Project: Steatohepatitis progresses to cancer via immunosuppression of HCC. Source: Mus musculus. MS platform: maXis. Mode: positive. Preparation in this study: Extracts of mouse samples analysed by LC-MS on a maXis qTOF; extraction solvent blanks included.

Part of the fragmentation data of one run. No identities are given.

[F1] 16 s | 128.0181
128.0191 999
110.0054 208
100.0213 166
86.9885 118
98.0560 93
83.0152 76
102.9689 73
104.9565 51
99.0402 48

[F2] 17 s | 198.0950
180.0868 999
145.0471 497
163.0594 457
85.0264 415
128.0160 230
138.0478 174
191.0429 134
127.0317 125
153.0613 125
177.0042 125
177.0573 91
163.0379 85
181.0617 74
82.9259 69
183.0838 67
145.0727 65
162.0726 65
165.0715 65
128.0417 62
132.9571 62
176.0429 62
115.0293 60
182.0382 60
112.0866 58
130.0152 58
152.0311 58
164.0751 58
99.0417 53
97.0265 51
111.0195 51
129.0499 49
170.9971 49
189.0065 47
146.0322 45
158.9870 45
193.1077 45

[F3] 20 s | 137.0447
137.0445 999
121.0376 44
119.0353 31
91.0520 15
110.0324 10

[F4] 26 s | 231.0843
231.0840 999
86.0945 355
175.1123 66
132.1000 65
215.1419 47
116.0664 42
114.0642 36
120.0621 33
184.8229 31
216.1163 31
144.9539 28
204.0434 28
197.0944 27
214.1006 27
214.9786 26
181.0448 26
187.0686 26
229.1525 26
84.0799 25
129.0591 25
131.9660 25
187.1391 24
130.0704 23
167.0172 23
200.0430 23
184.1019 22
185.0369 22
187.0262 22
163.9718 21
212.0848 21
173.0824 20
196.0360 20
95.0834 19
161.0253 19
172.9714 19
116.9847 18

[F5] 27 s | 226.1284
163.0599 999
226.1258 651
145.0470 567
180.0885 336
85.0266 306
176.0269 290
97.0270 222
84.0405 206
153.0403 151
155.0770 139
164.0599 134
175.1193 134
203.0844 113
111.0737 105
162.9854 101
109.0153 84
186.0008 84
209.0499 84
127.0392 76
185.0243 59
209.1895 50

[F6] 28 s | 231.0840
231.0843 999
86.0955 361
132.0985 188
207.0192 52
215.1501 45
173.1153 43
100.0721 42
162.9474 41
215.1093 41
213.1142 38
155.0378 37
210.0491 37
213.0850 33
184.1142 31
190.9954 31
214.1141 31
229.1052 30
117.0729 28
201.0937 28
225.0251 28
98.9727 27
131.9244 27
160.0387 27
167.9719 27
188.0372 27
187.1112 26
197.0357 26
174.9821 25
127.0665 21
152.0694 21
185.0329 21
206.0656 19

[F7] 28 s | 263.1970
132.1001 999
86.0945 278
200.1286 231
246.1329 225
228.1224 162
182.1187 92
133.1049 64
218.1385 47
159.0563 43
223.1546 41
129.1020 40
216.1288 38
244.1185 36
84.0800 31
234.1254 27
118.0848 25
125.1096 24
239.1540 24
113.0703 23
130.0876 23
238.8968 23
170.0576 21
192.9972 21
178.1391 21
138.0565 20

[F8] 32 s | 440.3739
132.1008 999
231.0836 588
86.0940 175
232.0848 54
133.1017 53

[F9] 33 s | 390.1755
182.0810 999
165.0556 402
136.0739 394
123.0420 149
119.0485 130
183.0826 117
147.1102 68
147.0436 60
203.0993 42
86.0939 38
184.0849 34
166.0591 31
247.0729 30
272.2164 30
388.2513 29
332.1217 28
197.1279 27
298.0860 27
261.1383 27
161.0278 26
273.1468 26
227.0694 25
350.1212 25
268.1691 23
137.0732 22
274.1858 22

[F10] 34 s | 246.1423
229.1189 999
110.0689 785
228.1353 433
183.1120 361
86.0940 340
200.1231 184
235.1198 172
130.0883 165
84.0784 163
147.1164 158
183.1534 144
82.0488 137
234.1333 137
85.0639 130
129.0984 126
111.0693 112
153.0915 112
148.1161 109
138.0633 107
116.0712 105
118.0819 100
230.1434 98
84.0489 95
132.0987 88
182.1285 84
101.0644 79
171.1150 77
229.0898 77
224.0409 75
227.1218 75
157.0916 72
200.0287 72
218.1362 70
144.0588 68
135.0759 63
210.1138 63

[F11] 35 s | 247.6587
110.0697 999
229.1189 901
183.1115 512
228.1331 484
246.1387 337
129.0988 297
147.1104 247
86.0946 241
84.0774 214
183.1492 158
235.1152 153
130.0869 128
84.0415 121
246.0412 116
230.1324 103
118.0844 101
102.0528 95
200.1252 91
228.1036 82
111.0733 73
132.0994 73
138.0628 63
211.1125 63
246.0945 61
126.0520 59
201.1207 57
239.1507 57
211.1424 56
229.1542 56
186.0805 55
101.0679 54
204.0843 48
218.1398 45
100.0418 44
190.0635 44
166.1285 43

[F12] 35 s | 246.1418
110.0691 999
229.1169 811
228.1333 611
183.1501 576
129.1013 537
84.0415 462
86.0924 388
183.1098 341
184.1108 329
118.0832 262
230.1256 255
84.0783 251
235.1173 243
147.1144 219
130.0841 212
227.1010 176
93.0435 172
200.1319 165
113.0327 161
229.0139 149
163.1490 145
211.1398 145
189.1382 133
179.1305 121
202.1197 118
111.0759 114
166.1024 114
236.1186 114
218.1407 110
134.0621 106
243.0163 102
208.1393 98
228.0726 98
149.1285 94
166.0600 94
230.8737 94

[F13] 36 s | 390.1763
182.0812 999
165.0540 398
136.0751 290
183.0828 68
123.0398 66
119.0479 50
147.0408 46
166.0587 25
137.0768 24

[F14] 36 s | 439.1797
231.0838 999
132.1007 789
86.0942 120
232.0891 83
233.0880 31
231.0309 26
249.0974 23

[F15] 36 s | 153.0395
153.0399 999
110.0334 89
135.0738 89
128.9968 61
134.0859 59
135.0246 57
134.0312 47
111.0298 45
142.9976 45
136.0139 43
148.0193 41

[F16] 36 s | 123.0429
123.0424 999
95.0480 137
108.0425 55
85.9605 35

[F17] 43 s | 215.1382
215.1398 999
191.9757 131
86.0926 119
132.9586 117
192.9801 106
116.0711 100
210.1402 85
201.1356 73
199.1081 71
104.0628 69
142.9553 69
193.1321 67
199.0281 61
183.1235 60
168.0032 52
84.9580 50
172.0023 50
173.0852 50
186.1230 50
141.0586 48
154.9110 48
167.0960 46
132.1009 42
148.0811 42
149.9601 42
192.1224 38
162.9978 36
171.1157 36
190.9895 35
84.0779 33
130.0225 33
150.9643 33
138.0513 29
209.9826 29
173.9833 25

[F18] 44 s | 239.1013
209.0960 999
239.0987 970
165.0581 762
193.0969 584
182.0836 564
220.0838 564
220.1539 515
192.0853 505
136.0709 495
147.0571 445
147.1118 435
177.1613 425
195.0712 425
87.0538 356
178.0795 346
214.9258 346
160.0833 336
195.1189 336
187.1059 326
81.0686 316
210.1206 297
119.0167 287
122.0316 277
221.1192 277
137.0832 267
121.0628 257
182.0362 257
205.1278 257
218.1504 257
221.0925 257
230.1385 257
156.0751 247
186.0310 247
193.0653 247
208.0267 247
86.0979 228

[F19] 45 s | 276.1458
276.1449 999
258.1370 248
230.1377 206
132.1012 93
161.0701 79
159.0737 70
248.1467 61
125.0697 57
128.1057 52
144.1005 51
86.0952 46
159.0281 39
157.0956 37
212.1326 34
259.1347 34
88.0380 32
261.0962 32
118.0830 29
127.0383 29
231.1463 26
259.1550 26
267.1502 26
143.1154 25
213.1322 25
144.0612 24
171.1081 24
156.0991 24
130.0470 23
230.1074 22
189.1216 21
274.1844 21
147.0726 19
156.0833 19
190.0107 19
251.1306 19
121.0631 18

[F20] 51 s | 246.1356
246.1336 999
200.1317 309
229.1236 231
130.0829 181
129.0955 174
84.0775 164
239.1501 156
228.1214 149
129.0627 139
198.9886 135
226.1162 135
227.1448 132
127.0857 128
182.1169 124
144.0105 117
157.0959 114
202.9862 114
222.9902 114
225.1165 114
115.0885 110
158.0123 103
229.9309 103
238.0780 103
158.9941 100
244.1002 100
235.1181 96
152.9581 92
169.0955 92
214.1317 92
215.1301 92
237.0940 92
120.0778 89
152.1601 85
217.1138 85
129.1113 82
158.0856 82

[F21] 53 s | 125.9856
84.9560 999
83.0469 169

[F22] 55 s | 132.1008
132.1004 999
86.0935 801
126.9909 78

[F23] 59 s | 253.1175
136.0598 999
137.0446 839
182.0820 704
253.1195 672
120.0793 468
165.0563 236
246.0316 180
192.9795 157
183.0855 154
207.1128 138
138.0512 118
234.9646 118
199.0737 115
88.0356 111
186.1147 111
227.1355 111
97.1031 108
193.0171 105
200.1171 105
158.0970 95
175.1262 92
177.0245 92
154.9332 88
215.1375 85
176.0820 82
127.0816 79
210.9284 79
237.0971 79
105.0468 75
201.9824 75
236.1063 75
130.9774 69
186.9688 69
235.1430 65
207.0574 62
84.0422 59

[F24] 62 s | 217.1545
217.1556 999
173.1295 250
132.1007 167
86.0933 100
173.9811 91
132.9565 72
157.8167 61
147.1245 54
134.0231 51
199.1146 51
184.1250 47
198.1068 45
118.0882 43
157.0827 43
202.1415 43
85.0251 42
192.9803 42
172.1486 39
84.0762 38
174.9753 38
201.1163 37
215.1240 37
90.9511 36
112.1010 36
205.1952 36
106.9678 34
155.0830 34
162.0064 34
196.9981 34
88.0360 33
135.1126 33
149.0120 33
150.9693 30
158.1080 30
198.0749 30
168.9762 29

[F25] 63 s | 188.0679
188.0679 999
86.0935 721
116.9527 94
136.8865 78
76.9191 73
144.0993 71
163.9348 71
158.1040 63
84.0755 59
129.9652 54
125.9894 47
160.0963 45
97.9659 40
148.9721 38

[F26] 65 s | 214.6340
186.1246 999
173.9848 629
132.9575 466
183.1207 422
198.1118 414
116.0671 355
171.1435 318
155.9738 303
175.1102 289
144.9977 259
205.1116 244
197.1289 237
150.9681 229
213.0881 222
154.9433 200
169.0921 200
192.9795 200
211.1440 200
158.0277 192
199.1150 192
128.0915 185
168.9766 178
155.0275 170
165.1243 170
191.9423 170
167.9755 163
173.9544 163
118.0856 155
151.9658 148
155.0799 148
191.9944 148
198.0785 148
104.8706 133
111.9812 133
169.0566 133
209.9877 133

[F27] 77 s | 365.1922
365.1938 999
311.1623 518
229.1521 448
347.1782 344
329.1750 294
203.1385 274
339.2198 270
173.1287 253
230.1404 236
200.1089 232
189.0815 228
355.2188 220
121.0816 191
170.1151 187
337.2031 187
281.1499 182
265.1505 174
201.1175 166
268.7173 166
200.1335 153
350.1336 153
309.1885 149
234.0920 145
288.0867 141
284.9603 137
332.1143 137
345.1700 133
357.2213 133
347.1269 129
268.1384 124
276.1519 124
253.1050 120
293.1551 120
156.0772 116
306.1281 116
311.1150 116

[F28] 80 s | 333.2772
331.2597 999
333.2744 824
166.0833 178
130.0508 170
147.0744 93
157.1383 93
317.1180 93
331.1982 87
191.0906 79
178.1245 71
187.1432 71
228.1076 71
232.1087 71
316.1340 67
194.0776 63
263.0904 63
311.1975 63
331.6667 61
83.0835 59
133.0166 59
143.9720 59
158.1330 59
196.0809 57
203.1248 57
107.0829 55
185.1315 55
265.2525 55
281.1401 55
290.9308 55
132.9559 54
176.9755 54
201.1246 54
206.0239 54
86.0953 52
187.0876 52
270.2354 52

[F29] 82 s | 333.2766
331.2571 999
233.1044 244
157.0550 189
188.1046 189
173.1269 185
281.1567 181
315.2444 177
171.0779 165
185.0872 161
137.1036 153
331.6882 145
131.0669 130
188.0551 130
219.0796 130
129.0612 126
162.1381 126
260.1639 126
118.0875 122
252.1411 122
130.0456 118
295.0980 114
316.1403 114
143.1169 110
152.0683 110
245.1653 110
227.0521 106
167.0768 102
168.1426 102
222.1568 102
239.2338 102
249.0139 102
291.1579 102
197.1582 98
260.1116 98
99.0511 94
226.1473 94

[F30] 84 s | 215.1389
215.1406 999
116.0694 856
155.9728 262
198.1099 249
209.9796 135
202.1430 132
191.9740 125
132.9548 114
173.9845 87
192.1167 80
184.1309 77
153.0315 72
173.9654 72
140.9649 69
198.0748 69
151.1227 66
158.0942 66
176.9940 61
184.0194 58
164.0780 56
95.0825 53
210.1388 45
192.9801 42
150.9618 40

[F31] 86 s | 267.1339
152.0545 999
120.0788 747
267.1372 697
249.1239 117
84.0423 112
186.9689 112
153.0385 109
86.0933 107
121.0868 104
262.1447 94
97.0954 86
135.0651 84
136.0622 84
85.0999 79
131.9723 79
152.0295 74
222.9958 74
249.0464 74
265.2577 74
229.1327 71
256.1497 71
87.0958 69
230.1018 66
251.1333 66
251.2361 64
254.7964 61
262.9422 61
87.8824 56
127.0820 48
251.0578 48
112.0300 46
163.9721 38
163.9897 33
135.0271 31

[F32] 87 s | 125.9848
84.9576 999
102.9692 111
115.0257 108
107.9519 105
117.0153 88

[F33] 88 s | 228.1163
219.1113 999
156.0756 503
110.0699 467
84.0413 367
86.0941 154
102.0518 124
169.0617 115
228.1140 90
139.9994 88
178.1198 85
219.0049 80
98.9743 70
175.1176 65
197.1064 54
139.9705 52
206.9869 52
175.0142 51
200.1360 51
84.9633 49
89.0584 49
149.0703 49
157.0704 49
100.0714 47
133.0553 47
149.1269 47
170.0919 47
113.9615 46
158.0762 46
209.1015 46
215.1162 46
112.0351 44
84.0789 43
136.8589 43
181.0240 43
96.0387 41
144.9809 41

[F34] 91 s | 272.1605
272.1630 999
155.0801 483
127.0856 269
215.1402 225
158.1167 143
179.1326 106
175.1220 104
130.0879 99
189.9590 97
173.0907 92
223.1234 90
254.1595 85
87.0409 81
255.1385 81
86.0943 78
228.1036 78
248.9780 76
197.0544 74
201.0387 74
261.0804 69
140.0694 67
266.1520 67
110.9741 64
126.0308 64
126.0929 64
236.0942 64
215.0945 62
141.0942 60
189.1240 60
211.0919 60
264.1141 60
99.9780 58
103.0296 58

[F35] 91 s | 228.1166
219.1109 999
156.0764 760
84.0420 639
143.1141 260
228.1178 201
110.0684 183
84.0775 158
139.9972 142
86.0921 126
86.0417 124
220.1165 107
166.0885 102
176.0197 91
81.0418 86
162.9930 86
161.0238 83
204.9719 83
153.1051 81
169.0629 78
187.0009 78
224.0119 78
217.0524 72
97.0626 70
101.9846 70
113.0671 67
144.1206 67
163.1496 67
183.1526 67
195.1106 67
102.0531 64
209.0896 64
210.1057 64

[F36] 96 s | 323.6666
244.1651 999
315.2045 377
314.1176 235
104.0500 201
147.1146 145
102.0520 131
175.0910 113
155.0821 109
316.2085 106
84.0424 101
183.0764 100
245.1697 98
129.1012 81
173.0932 76
315.1192 75
127.0841 71
173.1343 64
130.0826 63
234.1465 59
238.1151 59
141.0996 51
224.1245 51
291.1593 43
314.6576 39
306.1709 37
242.1484 34
297.1880 34
323.6654 32
255.1502 31
203.0831 31
316.6678 31
120.0812 30
246.1720 30
303.1707 29
169.0984 28
252.1352 28

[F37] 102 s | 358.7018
315.2031 999
350.1905 852
358.7017 812
136.0610 803
349.6974 740
147.1114 643
202.0834 542
218.1497 488
157.0604 386
129.1009 357
350.6900 355
141.1014 333
185.0549 249
130.0853 236
357.1754 209
215.1415 184
285.1169 180
115.0480 177
316.2032 176
242.1521 175
303.1293 171
173.1295 164
169.0950 152
198.0868 135
230.0740 126
214.1570 120
187.1442 111
270.1426 111
203.0860 99
187.1103 94
174.0872 94
341.1870 94
249.1559 88
155.1163 86
226.1225 86
339.1666 86

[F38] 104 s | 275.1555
136.0734 999
157.1303 453
187.1076 436
275.1551 427
185.1271 339
129.1025 335
86.0942 263
119.0476 227
137.0749 168
147.0435 135
84.0779 122
91.0526 112
235.1143 110
207.1174 104
102.0556 102
255.8425 100
84.0415 86
267.1402 80
159.0771 75
254.1467 72
179.1287 66
143.1155 65
110.0711 63
203.1398 60
132.0847 59
223.1527 59
257.1441 59
90.0510 58
188.1090 56
268.1452 55
189.1197 53
183.1547 52
127.0862 48
175.1197 48
214.1451 48
85.0266 47

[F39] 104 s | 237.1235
120.0791 999
237.1242 505
121.0834 128
195.1128 47
147.1104 37
220.1297 37
86.0954 35
127.0883 28
166.0845 25
133.0307 24
129.1035 22
219.1169 21

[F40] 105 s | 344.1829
344.1834 999
209.0909 864
326.1673 759
181.0962 694
216.0988 633
215.1366 625
118.0840 524
199.1442 411
330.1686 354
171.1476 297
116.0665 237
188.1020 228
243.1351 228
283.1300 200
284.1634 186
228.1341 180
105.0625 178
199.0726 178
342.2104 170
327.1710 164
186.1111 160
227.0982 160
143.0800 152
169.1335 150
102.0516 146
150.0894 146
213.1594 146
185.1262 144
210.0938 144
84.0402 142
185.1630 142
229.1215 140
85.0247 139
119.0867 139
293.1473 136
334.1321 133
